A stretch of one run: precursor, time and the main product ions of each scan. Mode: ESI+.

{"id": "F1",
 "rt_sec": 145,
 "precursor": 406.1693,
 "m_z": [130.063, 144.078, 180.100, 261.102, 262.103, 287.141, 289.096, 307.111, 360.165, 406.173],
 "relInt": [3.8, 10.7, 3.4, 100.0, 26.2, 4.3, 17.8, 4.2, 7.6, 18.9]}

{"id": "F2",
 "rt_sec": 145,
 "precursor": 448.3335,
 "m_z": [156.102, 161.132, 255.210, 273.221, 274.223, 383.292, 412.320, 430.330, 431.332, 432.337],
 "relInt": [4.1, 13.9, 15.4, 41.3, 8.2, 7.2, 3.8, 100.0, 27.1, 4.7]}

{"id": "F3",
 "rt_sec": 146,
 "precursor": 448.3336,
 "m_z": [128.069, 156.101, 161.131, 255.210, 273.221, 274.224, 383.293, 430.330, 431.334, 432.336],
 "relInt": [3.8, 2.3, 8.9, 7.5, 16.1, 2.8, 2.9, 100.0, 30.6, 4.0]}

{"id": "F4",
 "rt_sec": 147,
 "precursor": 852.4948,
 "m_z": [850.477],
 "relInt": [100.0]}

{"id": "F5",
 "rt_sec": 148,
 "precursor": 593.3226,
 "m_z": [343.165, 344.170, 345.178, 346.184, 466.231, 468.248, 469.253, 470.262, 591.313, 593.331],
 "relInt": [67.4, 100.0, 99.9, 16.5, 21.9, 88.8, 30.9, 51.9, 16.4, 52.0]}

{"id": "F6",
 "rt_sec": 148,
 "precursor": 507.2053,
 "m_z": [133.062, 158.095, 159.099, 165.055, 168.079, 188.070, 214.087, 231.113, 285.110, 303.121],
 "relInt": [29.1, 100.0, 15.3, 47.9, 17.6, 35.5, 55.6, 51.6, 55.0, 13.3]}

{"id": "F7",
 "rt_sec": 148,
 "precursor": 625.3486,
 "m_z": [344.172, 468.248, 469.252, 477.989, 540.005, 558.018, 593.332, 594.334, 622.028, 623.031],
 "relInt": [7.8, 18.3, 6.3, 5.3, 14.1, 4.7, 10.1, 3.9, 100.0, 32.2]}

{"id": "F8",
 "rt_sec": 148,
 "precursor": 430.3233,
 "m_z": [128.070, 158.059, 161.128, 180.105, 216.121, 255.210, 313.077, 412.320, 418.069, 428.174],
 "relInt": [68.9, 42.9, 74.9, 41.0, 38.4, 43.2, 34.9, 100.0, 44.8, 36.8]}

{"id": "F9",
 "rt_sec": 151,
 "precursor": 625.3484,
 "m_z": [344.171, 468.248, 469.251, 477.990, 540.006, 558.018, 593.331, 594.335, 622.027, 623.030],
 "relInt": [7.6, 16.0, 5.5, 5.9, 15.9, 4.6, 11.1, 4.0, 100.0, 30.7]}

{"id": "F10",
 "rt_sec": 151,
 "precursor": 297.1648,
 "m_z": [126.089, 152.070, 166.085, 178.086, 180.101, 211.122, 212.129, 213.137, 225.138, 285.159],
 "relInt": [29.9, 30.2, 62.5, 30.4, 32.8, 38.1, 39.6, 38.7, 40.2, 100.0]}

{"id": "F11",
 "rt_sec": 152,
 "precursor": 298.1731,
 "m_z": [126.090, 166.085, 178.085, 180.101, 211.122, 212.129, 213.137, 225.138, 272.151, 285.158],
 "relInt": [36.0, 61.4, 24.7, 28.1, 32.2, 35.9, 43.0, 37.8, 31.8, 100.0]}

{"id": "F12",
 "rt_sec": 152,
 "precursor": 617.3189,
 "m_z": [148.071, 190.081, 202.082, 315.164, 327.166, 367.160, 492.243, 493.250, 540.005, 595.350],
 "relInt": [21.2, 35.6, 88.3, 38.8, 33.3, 28.5, 100.0, 23.9, 19.7, 16.4]}

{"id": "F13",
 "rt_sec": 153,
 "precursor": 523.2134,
 "m_z": [107.048, 188.070, 236.106, 237.109, 252.100, 272.149, 294.111, 295.114, 400.153, 401.160],
 "relInt": [36.7, 10.0, 35.5, 8.6, 7.7, 13.7, 100.0, 18.8, 29.3, 8.8]}

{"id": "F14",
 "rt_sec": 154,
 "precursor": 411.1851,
 "m_z": [107.049, 117.069, 118.065, 164.070, 190.085, 191.090, 268.130, 284.128, 351.168, 352.172],
 "relInt": [7.6, 12.1, 14.9, 12.7, 100.0, 15.3, 7.1, 14.6, 94.4, 36.5]}

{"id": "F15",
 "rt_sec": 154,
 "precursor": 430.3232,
 "m_z": [100.074, 128.069, 129.072, 140.105, 147.115, 156.102, 161.132, 255.212, 273.220, 412.318],
 "relInt": [7.6, 100.0, 11.9, 14.8, 10.3, 10.3, 30.1, 15.4, 17.3, 10.4]}

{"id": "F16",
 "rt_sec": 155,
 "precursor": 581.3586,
 "m_z": [152.107, 164.102, 180.101, 330.194, 331.159, 331.201, 332.205, 456.283, 457.288, 458.280],
 "relInt": [6.7, 9.2, 13.1, 5.1, 5.8, 59.5, 12.8, 100.0, 32.3, 8.5]}

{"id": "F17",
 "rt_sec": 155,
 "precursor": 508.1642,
 "m_z": [227.077, 251.079, 263.082, 281.092, 291.077, 299.098, 309.087, 310.085, 327.095, 490.158],
 "relInt": [11.9, 10.9, 11.3, 20.8, 32.0, 30.2, 100.0, 13.9, 33.3, 19.4]}

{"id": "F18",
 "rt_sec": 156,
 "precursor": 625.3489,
 "m_z": [344.172, 393.970, 468.249, 477.989, 540.005, 541.008, 558.016, 593.332, 622.028, 623.031],
 "relInt": [4.8, 4.1, 12.1, 5.6, 14.0, 3.9, 4.4, 7.9, 100.0, 29.3]}

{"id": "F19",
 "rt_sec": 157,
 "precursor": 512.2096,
 "m_z": [107.047, 133.065, 236.107, 261.107, 277.122, 367.142, 368.148, 395.139, 396.142, 466.212],
 "relInt": [5.5, 8.1, 8.6, 5.0, 7.8, 100.0, 16.8, 14.6, 5.2, 7.4]}

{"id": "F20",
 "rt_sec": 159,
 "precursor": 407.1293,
 "m_z": [258.031, 259.034, 260.028, 286.026, 287.029, 288.024, 318.051, 319.056, 320.049, 364.094],
 "relInt": [22.9, 4.0, 6.4, 100.0, 16.3, 25.7, 15.7, 3.2, 5.7, 2.5]}

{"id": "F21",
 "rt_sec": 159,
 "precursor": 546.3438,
 "m_z": [110.070, 156.076, 337.250, 492.321, 493.326, 510.332, 511.336, 528.341, 529.345, 546.352],
 "relInt": [23.2, 100.0, 13.9, 38.1, 11.6, 32.3, 11.9, 25.6, 9.7, 54.0]}

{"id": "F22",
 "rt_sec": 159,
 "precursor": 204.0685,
 "m_z": [126.043, 139.053, 152.062, 166.063, 167.073, 175.030, 189.017, 194.057, 195.066, 202.044],
 "relInt": [39.1, 34.0, 31.3, 42.1, 100.0, 35.8, 36.6, 42.8, 41.9, 37.9]}

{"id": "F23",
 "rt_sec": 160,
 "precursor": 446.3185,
 "m_z": [128.069, 156.099, 161.130, 255.212, 271.204, 273.221, 428.315, 429.318, 430.330, 431.333],
 "relInt": [9.8, 5.5, 12.3, 4.9, 13.7, 14.8, 100.0, 30.0, 51.8, 9.1]}

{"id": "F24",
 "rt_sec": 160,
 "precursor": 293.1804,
 "m_z": [108.079, 122.096, 124.072, 126.093, 150.092, 168.103, 233.164, 246.219, 274.215, 275.221],
 "relInt": [100.0, 13.4, 9.8, 16.1, 18.5, 55.9, 14.3, 16.0, 62.8, 14.9]}

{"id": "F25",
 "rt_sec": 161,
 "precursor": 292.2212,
 "m_z": [107.071, 108.079, 120.078, 163.135, 168.102, 176.143, 246.220, 274.216, 275.220, 292.225],
 "relInt": [6.4, 17.0, 12.3, 14.1, 11.3, 11.6, 17.2, 84.2, 18.4, 100.0]}

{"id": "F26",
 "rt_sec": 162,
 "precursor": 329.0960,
 "m_z": [107.046, 107.087, 133.064, 179.031, 189.056, 191.033, 192.038, 203.036, 243.089, 311.094],
 "relInt": [4.9, 5.4, 16.0, 4.8, 4.8, 100.0, 7.4, 4.4, 5.2, 14.4]}

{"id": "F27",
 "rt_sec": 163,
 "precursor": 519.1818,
 "m_z": [107.047, 252.103, 261.101, 301.153, 367.145, 374.185, 375.187, 413.163, 473.184, 474.190],
 "relInt": [14.8, 11.6, 9.0, 9.6, 32.1, 8.9, 8.9, 12.3, 100.0, 27.5]}

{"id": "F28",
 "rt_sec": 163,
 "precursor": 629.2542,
 "m_z": [107.047, 294.113, 311.135, 342.147, 343.150, 400.154, 401.155, 417.177, 506.195, 507.200],
 "relInt": [34.4, 89.1, 21.9, 23.0, 19.0, 100.0, 21.1, 23.5, 37.6, 22.6]}

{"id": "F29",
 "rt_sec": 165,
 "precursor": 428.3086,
 "m_z": [105.069, 110.099, 128.070, 140.108, 156.101, 161.132, 271.207, 273.217, 410.296, 428.315],
 "relInt": [2.5, 3.0, 25.5, 2.5, 2.6, 8.1, 8.1, 2.9, 2.7, 100.0]}

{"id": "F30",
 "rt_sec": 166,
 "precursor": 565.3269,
 "m_z": [255.151, 287.173, 300.182, 315.170, 316.174, 422.243, 423.250, 424.255, 441.259, 547.330],
 "relInt": [15.9, 16.3, 17.3, 80.7, 19.7, 100.0, 57.6, 20.9, 14.1, 21.6]}

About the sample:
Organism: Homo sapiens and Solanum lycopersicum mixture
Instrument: maXis
Preparation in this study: Extraction in 70/30 MeOH/water, Oasis HLB SPE, resuspension with amitriptyline internal standard. UHPLC on Kinetex C18 or C18 polar columns, Maxis II qTOF, positive mode, triplicate injections.
Sample: material: mixture of human serum (NIST SRM 1950), human fecal extracts and tomato seedling extract; extract: 70/30 methanol/water, SPE Oasis HLB; serum percent: 0
Data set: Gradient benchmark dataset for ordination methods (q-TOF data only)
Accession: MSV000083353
